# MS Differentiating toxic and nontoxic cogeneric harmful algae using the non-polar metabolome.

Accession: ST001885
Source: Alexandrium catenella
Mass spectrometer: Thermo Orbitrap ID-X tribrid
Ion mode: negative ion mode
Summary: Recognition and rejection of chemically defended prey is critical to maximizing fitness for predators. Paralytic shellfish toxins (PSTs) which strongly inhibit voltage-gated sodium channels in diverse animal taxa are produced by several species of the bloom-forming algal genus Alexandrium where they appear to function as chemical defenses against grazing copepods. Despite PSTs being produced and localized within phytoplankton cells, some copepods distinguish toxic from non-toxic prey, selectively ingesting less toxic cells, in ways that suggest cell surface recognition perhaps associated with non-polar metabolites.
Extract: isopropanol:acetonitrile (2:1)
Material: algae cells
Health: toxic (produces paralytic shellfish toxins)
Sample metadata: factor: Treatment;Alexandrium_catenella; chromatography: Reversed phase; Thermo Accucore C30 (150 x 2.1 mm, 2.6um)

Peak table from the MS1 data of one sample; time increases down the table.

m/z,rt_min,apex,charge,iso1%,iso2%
876.551,4.42,2.5e5,1,58,-
659.505,4.42,1.5e5,-,-,-
997.519,4.42,1.3e5,1,83,-
734.499,4.42,1.3e5,-,-,-
1099.664,4.42,1.2e5,1,71,-
367.264,4.42,1.2e5,-,-,-
734.430,4.42,1.1e5,-,-,-
784.496,4.42,1.1e5,-,-,-
1204.952,4.42,9.6e4,-,-,-
447.027,4.42,9.0e4,-,-,-
679.021,4.42,7.9e4,-,-,-
915.546,4.43,2.3e5,1,63,-
676.492,4.43,2.1e5,1,38,-
1007.612,4.43,2.1e5,1,68,-
770.480,4.43,1.2e5,-,-,-
910.590,4.43,1.1e5,1,90,-
200.859,4.43,9.0e4,-,-,-
417.017,4.43,8.7e4,-,-,-
815.506,4.44,3.6e5,-,-,-
746.488,4.44,3.5e5,-,-,-
636.277,4.44,2.2e5,1,28,-
800.551,4.44,1.5e5,-,-,-
899.533,4.44,1.0e5,-,-,-
529.031,4.44,8.6e4,-,-,-
665.042,4.44,8.5e4,-,-,-
1043.561,4.44,8.3e4,-,-,-
767.532,4.45,1.4e5,-,-,-
774.479,4.45,1.3e5,-,-,-
883.493,4.45,1.1e5,-,-,-
587.013,4.45,1.0e5,-,-,-
1213.984,4.46,2.6e5,1,87,34
689.511,4.46,2.1e5,1,49,-
775.482,4.46,1.1e5,-,-,-
724.402,4.46,9.6e4,1,60,-
732.525,4.46,8.2e4,-,-,-
533.006,4.46,8.0e4,-,-,-
688.425,4.48,2.2e5,1,56,-
1522.060,4.48,2.2e5,1,72,32
706.436,4.48,2.0e5,-,-,-
173.435,4.48,1.6e5,-,-,-
728.514,4.48,1.1e5,-,-,-
1576.092,4.48,1.1e5,1,94,63
1666.962,4.48,8.5e4,-,-,-
837.529,4.49,3.9e5,1,49,42
1548.076,4.49,2.0e5,1,97,84
816.509,4.49,1.9e5,-,-,-
909.509,4.49,1.9e5,1,43,-
170.833,4.49,1.7e5,-,-,-
168.836,4.49,1.4e5,-,-,-
1074.780,4.49,1.3e5,1,101,-
1193.667,4.49,1.2e5,1,51,-
968.638,4.49,9.8e4,-,-,-
172.830,4.49,8.3e4,-,-,-
819.530,4.50,3.9e5,1,44,-
863.545,4.50,3.5e5,1,75,35
485.274,4.50,3.3e5,-,-,-
439.252,4.50,2.4e5,-,-,-
941.561,4.50,1.6e5,1,45,-
949.621,4.50,1.1e5,1,40,-
765.483,4.50,9.8e4,-,-,-
923.554,4.50,9.6e4,-,-,-
947.554,4.50,8.7e4,-,-,-
1133.788,4.50,8.2e4,1,76,-
890.564,4.50,7.9e4,-,-,-
666.404,4.50,4.2e5,1,28,-
991.634,4.50,2.6e5,1,64,-
602.455,4.50,2.3e5,1,44,-
1017.650,4.50,2.2e5,1,72,-
479.352,4.50,1.7e5,-,-,-
674.463,4.50,1.6e5,-,-,-
731.522,4.50,1.5e5,-,-,-
1080.634,4.50,1.5e5,1,62,35
529.281,4.50,1.4e5,-,-,-
1341.021,4.50,1.0e5,-,-,-
997.627,4.50,9.2e4,-,-,-
661.030,4.50,8.2e4,-,-,-
963.586,4.51,4.5e5,1,68,-
1155.987,4.51,3.3e5,1,81,50
159.975,4.51,2.4e5,-,-,-
505.352,4.51,2.3e5,-,-,-
965.618,4.51,1.8e5,1,53,-
917.618,4.51,1.6e5,-,-,-
918.622,4.51,1.5e5,-,-,-
522.363,4.51,1.5e5,-,-,-
731.558,4.51,1.3e5,-,-,-
937.587,4.51,1.2e5,1,78,-
549.359,4.51,1.2e5,-,-,-
963.549,4.51,1.2e5,-,-,-
1067.633,4.51,1.2e5,1,66,-
701.547,4.51,1.1e5,-,-,-
843.561,4.51,1.1e5,1,67,-
702.508,4.51,9.9e4,-,-,-
156.981,4.51,9.7e4,-,-,-
579.510,4.51,9.0e4,-,-,-
987.525,4.51,8.6e4,1,47,-
977.637,4.51,8.5e4,1,76,-
631.458,4.51,8.2e4,-,-,-
771.451,4.52,4.2e5,1,57,-
739.516,4.52,3.1e5,1,45,-
963.603,4.52,2.9e5,1,52,-
523.359,4.52,2.9e5,1,43,-
293.176,4.52,2.8e5,-,-,-
679.433,4.52,1.4e5,1,47,-
967.634,4.52,1.3e5,-,-,-
991.580,4.52,1.3e5,1,86,-
997.519,4.52,1.2e5,-,-,-
737.498,4.52,1.0e5,-,-,-
1566.966,4.52,8.6e4,-,-,-
705.501,4.52,8.2e4,-,-,-
1027.566,4.53,2.9e5,1,60,-
1178.955,4.54,2.7e5,1,87,35
815.514,4.54,1.8e5,1,60,-
1008.601,4.54,1.3e5,-,-,-
795.563,4.54,1.1e5,-,-,-
675.465,4.55,2.5e5,1,34,-
880.579,4.55,2.0e5,1,58,-
862.597,4.55,1.4e5,1,78,-
840.582,4.55,1.4e5,1,50,-
774.574,4.55,1.3e5,-,-,-
971.554,4.55,1.3e5,1,77,-
1700.256,4.55,1.1e5,1,124,-
1269.951,4.55,9.8e4,1,94,-
1485.102,4.55,8.4e4,1,124,-
833.523,4.55,8.2e4,-,-,-
1104.794,4.55,8.1e4,1,89,-
1099.273,4.56,3.9e5,1,86,61
1297.942,4.56,1.3e5,1,100,-
769.468,4.56,1.3e5,1,60,-
700.484,4.57,4.6e5,-,-,-
845.546,4.57,2.8e5,1,52,-
781.519,4.57,2.5e5,1,50,-
1295.023,4.58,1.3e5,1,98,-
703.503,4.58,1.2e5,1,38,-
1214.988,4.58,1.0e5,-,-,-
1139.729,4.58,9.6e4,1,62,-
685.474,4.58,8.7e4,-,-,-
690.493,4.59,1.8e5,-,-,-
1601.168,4.59,1.3e5,1,116,68
868.577,4.59,9.9e4,1,48,-
449.023,4.59,8.1e4,-,-,-
804.548,4.59,8.0e4,-,-,-
683.477,4.60,2.4e5,-,-,-
965.492,4.60,1.7e5,1,73,25
790.560,4.60,1.0e5,1,46,-
1502.086,4.61,3.4e5,1,78,36
909.517,4.61,2.1e5,1,41,-
592.494,4.61,1.8e5,1,38,-
826.563,4.61,1.6e5,-,-,-
827.510,4.61,1.2e5,1,45,-
612.476,4.62,1.7e5,-,-,-
710.496,4.62,1.4e5,1,45,-
1839.190,4.62,1.1e5,1,123,88
576.499,4.62,1.0e5,-,-,-
830.564,4.62,2.6e5,1,46,-
736.483,4.62,2.0e5,1,54,-
790.532,4.62,1.9e5,-,-,-
399.009,4.62,8.5e4,-,-,-
365.004,4.62,8.0e4,-,-,-
1132.627,4.63,3.4e5,1,84,24
798.610,4.63,3.3e5,1,50,-
1200.614,4.63,9.5e4,1,51,-
335.013,4.63,7.7e4,-,-,-
789.529,4.63,7.7e4,-,-,-
867.546,4.64,1.2e5,1,60,-
368.999,4.64,1.0e5,-,-,-
241.011,4.64,8.1e4,-,-,-
463.023,4.64,7.9e4,-,-,-
727.496,4.64,7.8e4,-,-,-
578.479,4.65,1.9e5,1,39,-
901.567,4.65,1.4e5,1,43,-
852.585,4.66,1.0e5,1,63,-
452.998,4.66,8.1e4,-,-,-
849.574,4.68,2.3e5,1,44,-
748.446,4.68,1.8e5,1,39,-
788.495,4.68,1.3e5,1,59,-
173.436,4.69,1.7e5,-,-,-
1074.621,4.69,1.7e5,1,88,-
738.418,4.69,1.3e5,-,-,-
1094.650,4.69,1.3e5,1,70,-
702.440,4.69,1.1e5,-,-,-
812.527,4.69,9.7e4,-,-,-
1135.350,4.69,9.5e4,-,-,-
1714.168,4.69,9.2e4,1,128,-
432.992,4.69,9.2e4,-,-,-
1259.747,4.69,9.0e4,-,-,-
800.544,4.69,8.8e4,-,-,-
628.511,4.69,8.2e4,-,-,-
1242.016,4.70,4.8e5,1,85,30
630.507,4.70,1.4e5,-,-,-
719.518,4.70,1.3e5,-,-,-
811.519,4.70,1.1e5,-,-,-
797.542,4.70,8.3e4,-,-,-
495.029,4.70,8.0e4,-,-,-
703.527,4.71,2.8e5,1,52,-
1213.028,4.71,1.8e5,-,-,-
748.515,4.71,1.6e5,1,66,-
580.494,4.71,1.6e5,-,-,-
1347.055,4.71,1.5e5,1,109,55
656.506,4.71,1.5e5,1,45,-
717.567,4.71,1.2e5,-,-,-
751.444,4.71,9.1e4,-,-,-
594.510,4.71,8.7e4,-,-,-
862.524,4.71,8.4e4,-,-,-
830.518,4.71,8.2e4,-,-,-
844.534,4.71,7.8e4,-,-,-
1656.163,4.72,1.8e5,1,144,83
673.520,4.72,1.8e5,-,-,-
1320.031,4.72,1.3e5,1,111,-
720.451,4.72,9.7e4,-,-,-
565.047,4.72,8.8e4,-,-,-
1184.019,4.72,8.7e4,1,110,-
702.512,4.72,8.2e4,-,-,-
784.496,4.73,2.3e5,1,63,-
780.521,4.73,2.1e5,-,-,-
798.512,4.73,1.7e5,-,-,-
1817.550,4.73,1.3e5,1,103,-
628.512,4.73,1.2e5,-,-,-
1170.003,4.73,1.2e5,1,56,-
1168.953,4.73,1.2e5,-,-,-
746.541,4.73,1.1e5,-,-,-
1001.565,4.73,9.3e4,-,-,-
745.574,4.73,8.7e4,-,-,-
742.505,4.73,8.0e4,-,-,-
600.453,4.74,4.3e5,1,36,-
669.436,4.74,2.1e5,1,39,-
1097.880,4.74,1.5e5,1,67,-
896.699,4.74,1.4e5,1,54,-
635.501,4.74,1.1e5,-,-,-
706.479,4.74,1.1e5,-,-,-
1373.069,4.74,9.6e4,1,79,-
218.989,4.74,9.6e4,-,-,-
765.036,4.74,9.0e4,-,-,-
561.036,4.74,8.4e4,-,-,-
937.611,4.74,1.2e5,1,69,-
262.995,4.74,8.4e4,-,-,-
401.005,4.74,8.3e4,-,-,-
1100.992,4.75,1.1e5,-,-,-
433.048,4.75,9.4e4,-,-,-
514.460,4.76,2.0e5,1,25,-
837.535,4.76,9.6e4,-,-,-
213.015,4.76,9.2e4,-,-,-
939.911,4.77,1.4e5,1,62,-
878.567,4.77,1.3e5,1,40,-
543.047,4.77,7.8e4,-,-,-
924.658,4.78,2.3e5,1,72,-
391.001,4.78,1.7e5,-,-,-
1000.666,4.78,1.3e5,1,75,-
681.506,4.78,1.2e5,1,48,-
440.998,4.78,1.0e5,-,-,-
1078.682,4.79,3.9e5,1,70,33
677.480,4.79,1.4e5,1,53,-
753.512,4.79,1.0e5,-,-,-
627.465,4.79,1.0e5,-,-,-
209.004,4.79,8.1e4,-,-,-
856.579,4.80,3.0e5,1,60,16
815.604,4.80,2.3e5,1,57,-
917.544,4.80,1.9e5,1,65,-
975.956,4.80,1.3e5,1,56,-
1146.670,4.80,1.2e5,1,72,-
963.627,4.81,4.8e5,1,60,18
1205.776,4.81,1.1e5,1,62,-
820.317,4.81,8.3e4,1,52,-
405.017,4.82,1.6e5,-,-,-
273.017,4.82,1.3e5,-,-,-
358.994,4.82,1.2e5,-,-,-
418.996,4.82,9.8e4,-,-,-
855.537,4.82,9.5e4,-,-,-
551.033,4.82,8.2e4,-,-,-
904.583,4.83,2.5e5,1,53,-
591.471,4.83,1.2e5,-,-,-
1124.661,4.83,1.2e5,-,-,-
497.025,4.83,8.2e4,-,-,-
704.508,4.84,2.5e5,1,51,-
1067.647,4.84,1.2e5,1,104,49
513.457,4.84,9.3e4,-,-,-
821.546,4.85,2.9e5,1,45,-
637.461,4.85,2.4e5,1,47,-
703.496,4.85,1.6e5,-,-,-
437.023,4.85,1.4e5,-,-,-
626.492,4.85,1.0e5,1,46,-
566.478,4.85,9.0e4,-,-,-
368.999,4.85,8.3e4,-,-,-
401.005,4.85,8.0e4,-,-,-
248.961,4.86,4.2e5,-,-,-
750.498,4.86,1.3e5,-,-,-
593.082,4.86,1.2e5,-,-,-
825.574,4.86,1.1e5,1,54,-
408.991,4.86,9.2e4,-,-,-
447.007,4.86,8.3e4,-,-,-
1035.643,4.87,1.5e5,1,56,-
451.039,4.88,1.1e5,-,-,-
677.515,4.88,1.0e5,-,-,-
903.582,4.88,9.5e4,-,-,-
950.673,4.88,7.8e4,1,90,-
212.911,4.89,2.7e5,-,-,-
773.534,4.89,2.0e5,1,55,-
351.008,4.89,1.0e5,-,-,-
847.561,4.90,4.3e5,1,49,-
417.017,4.90,9.4e4,-,-,-
200.859,4.91,1.4e5,-,-,-
369.035,4.91,9.3e4,-,-,-
679.057,4.91,7.7e4,-,-,-
1013.550,4.92,2.0e5,1,86,-
451.002,4.92,9.5e4,-,-,-
692.508,4.93,2.8e5,1,37,-
209.004,4.93,9.0e4,-,-,-
1176.633,4.93,8.8e4,-,-,-
565.011,4.93,8.7e4,-,-,-
186.999,4.93,8.6e4,-,-,-
1063.676,4.93,7.7e4,1,83,-
1206.862,4.94,3.9e5,1,63,33
967.508,4.94,2.4e5,1,91,-
614.492,4.94,2.2e5,1,43,36
1107.703,4.94,1.5e5,1,79,-
738.498,4.94,1.3e5,1,49,-
204.989,4.94,1.3e5,-,-,-
866.600,4.94,1.1e5,1,59,-
840.584,4.94,1.1e5,-,-,-
194.989,4.94,1.1e5,-,-,-
961.682,4.94,9.8e4,-,-,-
384.935,4.94,9.0e4,-,-,-
336.993,4.94,7.8e4,-,-,-
533.043,4.94,7.7e4,-,-,-
987.534,4.95,3.0e5,1,86,17
156.981,4.95,2.2e5,-,-,-
1017.650,4.95,1.4e5,1,43,-
241.011,4.95,1.3e5,-,-,-
465.268,4.95,1.2e5,-,-,-
397.889,4.95,1.2e5,-,-,-
981.602,4.95,1.0e5,1,67,-
1089.668,4.95,1.0e5,1,96,-
578.515,4.95,8.2e4,-,-,-
1232.878,4.96,1.1e5,1,60,-
845.546,4.96,1.1e5,1,51,-
739.516,4.96,1.1e5,1,46,-
368.999,4.96,9.0e4,-,-,-
435.007,4.96,9.0e4,-,-,-
653.480,4.97,4.1e5,1,39,-
960.679,4.97,1.4e5,-,-,-
365.342,4.97,1.4e5,-,-,-
652.484,4.97,1.3e5,-,-,-
580.494,4.97,1.2e5,-,-,-
316.948,4.97,1.2e5,-,-,-
1259.747,4.97,9.6e4,1,66,-
383.014,4.97,8.0e4,-,-,-
803.545,4.98,3.3e5,1,44,26
276.992,4.98,1.2e5,-,-,-
337.029,4.98,1.2e5,-,-,-
927.551,4.98,1.1e5,1,66,-
218.989,4.98,8.6e4,-,-,-
637.461,4.99,1.8e5,1,35,-
949.549,4.99,1.4e5,-,-,-
721.468,4.99,1.0e5,1,60,-
957.524,4.99,1.0e5,-,-,-
591.471,4.99,8.5e4,-,-,-
787.550,4.99,2.4e5,1,53,-
1132.825,4.99,1.1e5,1,78,-
319.002,5.00,7.9e4,-,-,-
1466.973,5.00,7.8e4,-,-,-
483.009,5.01,1.1e5,-,-,-
220.984,5.01,8.2e4,-,-,-
355.019,5.03,1.7e5,-,-,-
269.002,5.03,9.2e4,-,-,-
775.550,5.04,2.4e5,1,48,-
291.008,5.04,1.7e5,-,-,-
469.030,5.04,1.5e5,-,-,-
988.710,5.04,1.3e5,1,66,-
763.509,5.04,1.2e5,-,-,-
341.145,5.04,9.8e4,-,-,-
320.998,5.04,8.5e4,-,-,-
465.055,5.04,7.9e4,-,-,-
999.534,5.05,2.3e5,1,71,20
809.499,5.05,2.0e5,1,45,-
579.027,5.05,8.5e4,-,-,-
370.994,5.05,8.1e4,-,-,-
716.524,5.06,3.0e5,1,46,16
851.550,5.06,2.8e5,1,55,-
695.522,5.06,2.1e5,1,47,-
401.005,5.06,9.7e4,-,-,-
280.986,5.06,8.1e4,-,-,-
336.993,5.06,7.9e4,-,-,-
919.538,5.07,1.1e5,1,51,-
702.500,5.07,1.1e5,-,-,-
617.482,5.07,8.7e4,-,-,-
264.991,5.07,8.0e4,-,-,-
771.484,5.08,2.5e5,1,52,-
867.545,5.08,1.1e5,1,62,-
797.615,5.09,1.3e5,1,42,-
537.018,5.10,1.1e5,-,-,-
268.986,5.10,1.0e5,-,-,-
921.575,5.10,9.8e4,1,66,-
351.008,5.10,8.2e4,-,-,-
1005.683,5.11,2.5e5,1,73,27
971.666,5.11,2.2e5,1,57,-
972.715,5.11,8.6e4,-,-,-
284.997,5.11,7.9e4,-,-,-
479.034,5.11,7.8e4,-,-,-
877.566,5.11,1.4e5,1,46,-
455.014,5.11,1.4e5,-,-,-
250.995,5.11,1.0e5,-,-,-
